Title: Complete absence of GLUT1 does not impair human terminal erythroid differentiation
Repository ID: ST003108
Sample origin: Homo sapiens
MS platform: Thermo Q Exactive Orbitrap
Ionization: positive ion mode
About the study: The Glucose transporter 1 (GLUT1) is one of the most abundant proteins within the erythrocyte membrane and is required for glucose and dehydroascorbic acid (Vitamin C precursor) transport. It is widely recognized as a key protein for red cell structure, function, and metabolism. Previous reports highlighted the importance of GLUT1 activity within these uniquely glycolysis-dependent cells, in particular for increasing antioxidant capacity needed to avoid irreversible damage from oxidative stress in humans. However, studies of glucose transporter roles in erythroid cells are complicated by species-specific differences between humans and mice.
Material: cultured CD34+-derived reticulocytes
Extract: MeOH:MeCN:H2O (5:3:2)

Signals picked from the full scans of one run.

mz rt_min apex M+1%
581.4645 3.67 7.4e4 38
559.4827 3.67 3.9e4 38
604.5404 3.67 1.8e4 -
132.0557 3.67 1.1e4 -
850.2493 3.67 1.0e4 78
159.1167 3.68 8.6e3 -
383.3303 3.69 3.7e4 29
426.3722 3.69 3.2e4 31
537.3943 3.69 9.8e3 -
526.4309 3.69 8.2e3 -
819.6058 3.69 7.8e3 -
810.5252 3.69 6.7e3 -
133.1012 3.70 1.2e4 -
838.5070 3.70 1.1e4 -
717.6354 3.70 8.8e3 -
778.5338 3.70 8.8e3 -
193.1311 3.70 8.6e3 -
628.1938 3.70 8.4e3 -
101.0714 3.71 2.2e5 4
467.1014 3.71 1.6e5 37
118.1229 3.71 1.0e5 -
462.1458 3.71 6.2e4 39
445.1193 3.71 3.5e4 35
258.1458 3.71 2.9e4 -
483.0753 3.71 2.1e4 -
213.0869 3.71 1.9e4 -
225.1346 3.71 1.6e4 -
814.5332 3.71 1.6e4 -
315.1672 3.71 1.1e4 -
760.4880 3.71 1.1e4 -
171.1854 3.72 1.3e5 11
121.9663 3.72 1.1e5 -
330.2031 3.72 1.0e5 15
130.1591 3.72 1.0e5 -
82.9456 3.72 9.8e4 -
289.1766 3.72 8.0e4 12
105.9542 3.72 5.4e4 -
88.1127 3.72 5.1e4 -
150.1277 3.72 5.0e4 -
248.1634 3.72 4.3e4 -
115.1233 3.72 4.2e4 -
116.1072 3.72 4.0e4 -
962.6699 3.72 4.0e4 56
107.9672 3.72 3.9e4 -
88.0764 3.72 3.8e4 -
122.0966 3.72 3.8e4 -
116.1436 3.72 3.4e4 -
190.9017 3.72 3.3e4 -
112.1124 3.72 3.1e4 -
204.0978 3.72 2.9e4 -
141.0658 3.72 2.5e4 -
180.1017 3.72 2.4e4 -
135.0029 3.72 2.3e4 -
90.0920 3.72 2.0e4 -
136.1120 3.72 2.0e4 -
141.1022 3.72 2.0e4 -
243.9414 3.72 1.8e4 -
104.1074 3.72 1.8e4 -
146.1538 3.72 1.7e4 -
155.1542 3.72 1.6e4 -
172.0941 3.72 1.6e4 -
125.0843 3.72 1.4e4 -
318.1669 3.72 1.2e4 -
114.1280 3.72 9.5e3 -
150.1124 3.72 7.6e3 -
164.1434 3.72 7.6e3 -
183.1241 3.72 7.4e3 -
173.2011 3.72 3.1e5 9
216.9225 3.72 2.7e5 -
80.9486 3.72 2.7e5 -
955.5679 3.72 2.6e5 59
69.0456 3.72 2.6e5 5
128.1434 3.72 2.2e5 -
934.6387 3.72 2.0e5 63
353.2190 3.72 1.6e5 17
189.1132 3.72 1.6e5 -
312.1925 3.72 1.5e5 -
184.0580 3.72 1.3e5 -
103.9560 3.72 1.3e5 -
184.8887 3.72 1.0e5 -
206.1398 3.72 9.5e4 -
131.9617 3.72 9.1e4 -
218.9195 3.72 8.7e4 -
242.9252 3.72 8.0e4 -
148.0868 3.72 7.1e4 -
166.0974 3.72 7.0e4 -
162.9068 3.72 6.5e4 -
288.1926 3.72 5.7e4 -
362.9257 3.72 5.4e4 -
125.0711 3.72 4.8e4 -
207.1238 3.72 4.7e4 -
430.9132 3.72 4.5e4 -
194.1174 3.72 4.5e4 -
133.9599 3.72 4.2e4 -
178.1225 3.72 4.1e4 -
252.8759 3.72 3.9e4 -
201.2323 3.72 3.8e4 -
232.8963 3.72 3.3e4 -
294.9384 3.72 3.2e4 -
96.9223 3.72 2.9e4 -
352.8970 3.72 2.8e4 -
295.1661 3.72 2.8e4 -
106.9509 3.72 2.8e4 -
206.8937 3.72 2.8e4 -
139.1229 3.72 2.6e4 -
86.0971 3.72 2.5e4 -
141.1385 3.72 2.4e4 -
848.5360 3.72 2.4e4 61
148.9352 3.72 2.3e4 -
420.8842 3.72 2.3e4 -
143.1542 3.72 2.3e4 -
167.1542 3.72 2.3e4 -
226.2162 3.72 2.2e4 -
148.0967 3.72 2.1e4 -
242.8473 3.72 2.0e4 -
174.9378 3.72 2.0e4 -
129.1023 3.72 1.9e4 -
182.1902 3.72 1.9e4 -
872.5356 3.72 1.8e4 -
320.8631 3.72 1.7e4 -
208.8907 3.72 1.7e4 -
194.1538 3.72 1.7e4 -
415.1744 3.72 1.5e4 -
170.1537 3.72 1.3e4 -
132.1019 3.72 1.3e4 -
185.8889 3.72 1.3e4 -
798.5348 3.72 1.2e4 -
132.0032 3.72 1.1e4 -
98.0969 3.72 1.1e4 -
874.5507 3.72 1.1e4 -
139.0502 3.72 1.1e4 -
108.0812 3.72 1.0e4 -
139.0866 3.72 8.2e3 -
144.1381 3.72 7.6e3 -
98.9192 3.72 7.3e3 -
241.2032 3.73 2.9e5 -
370.2457 3.73 2.7e5 -
117.1389 3.73 2.1e5 -
115.5739 3.73 1.5e5 -
271.1660 3.73 4.4e4 -
125.0823 3.73 2.2e4 -
702.2123 3.73 2.2e4 -
793.5530 3.73 2.1e4 -
248.1507 3.73 1.7e4 -
140.0681 3.74 2.6e5 -
249.9149 3.74 7.3e4 -
72.0816 3.74 5.9e4 -
697.5242 3.74 3.1e4 -
722.5107 3.74 2.0e4 -
746.5677 3.74 3.7e4 40
784.5826 3.75 2.5e5 -
169.0457 3.75 1.8e5 -
487.2698 3.75 1.2e5 58
83.5366 3.75 1.2e5 -
128.0194 3.75 9.2e4 -
313.9050 3.75 6.6e4 -
173.0671 3.76 2.9e5 -
332.9167 3.76 2.8e5 -
94.5471 3.76 2.8e5 -
293.8845 3.76 2.8e5 -
127.9677 3.76 2.5e5 -
334.9110 3.76 2.4e5 -
228.0073 3.76 2.2e5 -
166.9884 3.76 2.1e5 -
133.0331 3.76 1.3e5 -
164.0667 3.76 1.2e5 -
336.9075 3.76 1.0e5 -
337.1667 3.76 1.0e5 -
257.9391 3.76 9.9e4 -
298.9655 3.76 9.6e4 -
168.9865 3.76 7.9e4 -
134.0382 3.76 7.0e4 -
326.8792 3.76 5.3e4 -
185.9832 3.76 3.0e5 -
169.9838 3.76 3.0e5 -
74.5314 3.76 2.8e5 -
202.9959 3.76 2.7e5 -
162.9935 3.76 2.2e5 -
74.0330 3.76 2.2e5 -
103.0508 3.76 1.9e5 -
324.8827 3.76 1.7e5 -
182.0221 3.76 1.6e5 -
144.9567 3.76 1.6e5 -
102.9548 3.76 1.4e5 -
166.9986 3.76 1.1e5 -
74.0342 3.76 1.1e5 -
190.9781 3.76 1.1e5 -
114.9803 3.76 1.1e5 -
180.0064 3.76 1.0e5 -
204.0201 3.76 9.8e4 -
187.9807 3.76 9.8e4 -
250.8631 3.76 8.6e4 -
273.9165 3.76 8.2e4 -
83.5177 3.76 6.8e4 -
676.5466 3.76 6.6e4 -
108.5179 3.76 6.0e4 -
168.9941 3.76 5.6e4 -
330.9152 3.77 3.0e5 -
112.5167 3.77 2.9e5 -
239.1057 3.77 2.8e5 -
208.0151 3.77 2.6e5 -
157.9884 3.77 2.4e5 -
478.3288 3.77 2.4e5 25
100.0116 3.77 2.3e5 -
217.9791 3.77 2.2e5 -
82.0145 3.77 1.8e5 -
401.7612 3.77 1.7e5 44
407.7480 3.77 1.7e5 51
147.9519 3.77 1.2e5 -
108.5233 3.77 1.2e5 -
102.5090 3.77 1.2e5 -
343.7869 3.77 1.1e5 -
435.3056 3.77 1.1e5 60
198.0170 3.77 1.1e5 -
283.8566 3.77 1.0e5 -
315.9288 3.77 1.0e5 -
83.0381 3.77 1.0e5 -
813.6827 3.77 1.0e5 -
144.9884 3.77 9.7e4 -
114.5185 3.77 8.8e4 -
104.0307 3.77 8.6e4 -
97.9918 3.77 7.3e4 -
93.5038 3.77 3.1e5 -
133.5300 3.77 2.2e5 -
84.9604 3.77 2.1e5 -
161.9695 3.77 1.7e5 -
99.9696 3.77 1.6e5 -
114.9566 3.77 1.5e5 -
386.7480 3.77 1.4e5 -
101.0105 3.77 1.4e5 -
204.9915 3.77 1.1e5 -
354.9314 3.77 1.0e5 -
142.9804 3.77 8.9e4 -
150.9880 3.78 2.3e5 -
84.9952 3.78 2.2e5 -
116.9623 3.78 2.0e5 -
267.6466 3.78 1.8e5 -
318.6572 3.78 1.5e5 -
151.9797 3.78 1.4e5 -
382.2711 3.78 1.2e5 -
675.5425 3.78 1.2e5 -
138.9568 3.78 1.1e5 -
219.9758 3.78 9.2e4 -
121.9569 3.78 9.2e4 -
171.9837 3.78 6.9e4 -
79.9974 3.78 3.0e5 -
317.6595 3.78 2.7e5 32
406.7475 3.78 2.6e5 41
82.0230 3.78 2.3e5 -
141.9515 3.78 2.3e5 -
160.9835 3.78 2.2e5 -
135.9274 3.78 2.2e5 -
184.0732 3.78 2.0e5 -
178.0061 3.78 2.0e5 -
118.9675 3.78 2.0e5 -
400.2648 3.78 1.8e5 -
276.6331 3.78 1.5e5 -
518.3211 3.78 1.5e5 -
279.8600 3.78 1.5e5 -
128.9576 3.78 1.4e5 -
71.9910 3.78 1.3e5 -
120.9689 3.78 1.3e5 -
147.9934 3.78 1.2e5 -
175.9540 3.78 1.1e5 -
288.1597 3.78 1.0e5 -
70.4959 3.78 9.6e4 -
96.0114 3.78 9.3e4 -
347.1089 3.78 9.2e4 -
127.9754 3.78 6.8e4 -
343.2853 3.79 2.7e5 -
70.0134 3.79 2.6e5 -
779.6991 3.79 1.9e5 -
101.0121 3.79 1.9e5 -
94.5473 3.79 1.8e5 -
137.9228 3.79 1.8e5 -
418.7469 3.79 1.7e5 47
224.9880 3.79 1.3e5 -
172.9906 3.79 1.1e5 -
280.1712 3.79 1.1e5 -
166.9543 3.79 1.0e5 -
271.8941 3.79 9.7e4 -
130.9605 3.79 8.8e4 -
316.6595 3.79 8.6e4 -
184.0017 3.79 8.3e4 -
267.2678 3.79 8.1e4 -
93.0057 3.79 7.7e4 -
102.5328 3.79 6.7e4 -
165.1134 3.79 6.3e4 -
116.5244 3.79 2.7e5 -
256.9154 3.79 1.4e5 -
191.0143 3.79 1.1e5 -
164.9909 3.79 1.0e5 -
275.6328 3.80 2.1e5 -
92.0039 3.80 1.4e5 -
97.9329 3.80 1.0e5 -
74.9384 3.80 9.8e4 -
144.0654 3.80 8.0e4 -
183.9618 3.80 7.5e4 -
91.0281 3.80 7.1e4 -
150.9957 3.81 3.0e5 -
190.9667 3.81 2.9e5 -
322.8843 3.81 1.7e5 -
157.9938 3.81 1.7e5 -
179.9853 3.81 1.5e5 -
203.0215 3.81 1.5e5 -
116.9677 3.81 1.2e5 -
419.7553 3.81 1.0e5 -
192.9638 3.81 9.5e4 -
434.3050 3.81 9.4e4 -
131.0217 3.81 7.7e4 -
159.9894 3.81 7.7e4 -
346.1084 3.81 6.7e4 -
119.9572 3.81 2.1e5 -
779.6081 3.81 2.1e5 -
714.7252 3.81 2.0e5 -
116.0709 3.81 1.9e5 -
779.5170 3.81 1.6e5 -
289.6408 3.81 1.6e5 -
271.9160 3.81 1.5e5 -
171.9593 3.81 1.3e5 -
312.8539 3.81 1.2e5 -
385.7478 3.81 1.1e5 -
196.9934 3.81 7.2e4 -
341.9235 3.81 6.0e4 -
69.4947 3.82 1.4e5 -
84.0644 3.82 9.1e4 -
160.9490 3.83 3.0e5 -
69.4959 3.83 1.8e5 -
153.9823 3.83 1.6e5 -
245.8794 3.83 1.4e5 -
857.4685 3.83 1.1e5 -
162.9444 3.83 7.8e4 -
243.0020 3.83 7.5e4 -
234.0970 3.83 7.2e4 -
175.9601 3.83 6.6e4 -
249.9129 3.83 1.3e5 -
225.9113 3.83 6.6e4 -
285.9102 3.83 6.0e4 -
74.0972 3.84 7.1e4 -
241.0015 3.84 5.5e4 -
158.9486 3.84 3.0e5 -
714.8083 3.84 1.7e5 -
286.9057 3.84 1.6e5 -
213.8887 3.84 1.5e5 -
315.8838 3.84 9.1e4 -
89.0033 3.84 8.7e4 -
242.8834 3.85 3.1e5 -
270.8862 3.85 1.9e5 -
714.6418 3.85 1.8e5 -
274.8571 3.85 1.7e5 -
130.9330 3.85 1.4e5 -
272.8809 3.85 9.5e4 -
200.8574 3.85 8.2e4 -
354.8401 3.85 7.4e4 -
123.9676 3.85 6.2e4 -
84.0814 3.85 6.0e4 -
127.9755 3.85 4.6e4 -
254.9150 3.85 2.0e5 -
377.7849 3.85 7.2e4 -
67.9358 3.85 4.9e4 -
152.9624 3.86 7.1e4 -
224.1279 3.86 4.1e4 -
714.8923 3.87 1.6e5 -
211.9873 3.87 5.7e4 -
173.9598 3.87 2.7e5 -
279.1587 3.87 5.4e4 -
280.9150 3.88 2.8e5 -
420.7873 3.88 1.2e5 -
133.9743 3.88 7.5e4 -
308.8573 3.88 2.1e5 -
779.7903 3.88 1.5e5 -
144.9623 3.88 4.8e4 -
779.4256 3.89 1.1e5 -
125.9566 3.89 7.9e4 -
173.9564 3.89 1.6e5 -
659.9020 3.89 1.5e5 -
310.8552 3.89 1.4e5 -
294.8624 3.89 8.9e4 -
181.9776 3.89 5.9e4 -
92.0059 3.90 2.0e5 -
153.9590 3.90 1.7e5 -
132.9302 3.90 1.4e5 -
81.9382 3.90 9.5e4 -
267.8309 3.90 9.3e4 -
387.8135 3.90 8.9e4 -
108.5247 3.90 8.7e4 -
156.9658 3.90 8.3e4 -
151.9863 3.90 4.5e4 -
303.8833 3.90 2.4e5 -
130.0080 3.90 2.4e5 -
166.4864 3.90 1.9e5 -
301.8864 3.90 1.2e5 -
84.0815 3.90 7.3e4 -
261.8942 3.90 6.0e4 -
215.9794 3.91 2.1e5 -
299.9123 3.91 2.1e5 -
143.0395 3.91 2.0e5 -
313.9283 3.91 1.2e5 -
314.8493 3.91 9.9e4 -
300.8967 3.91 9.9e4 -
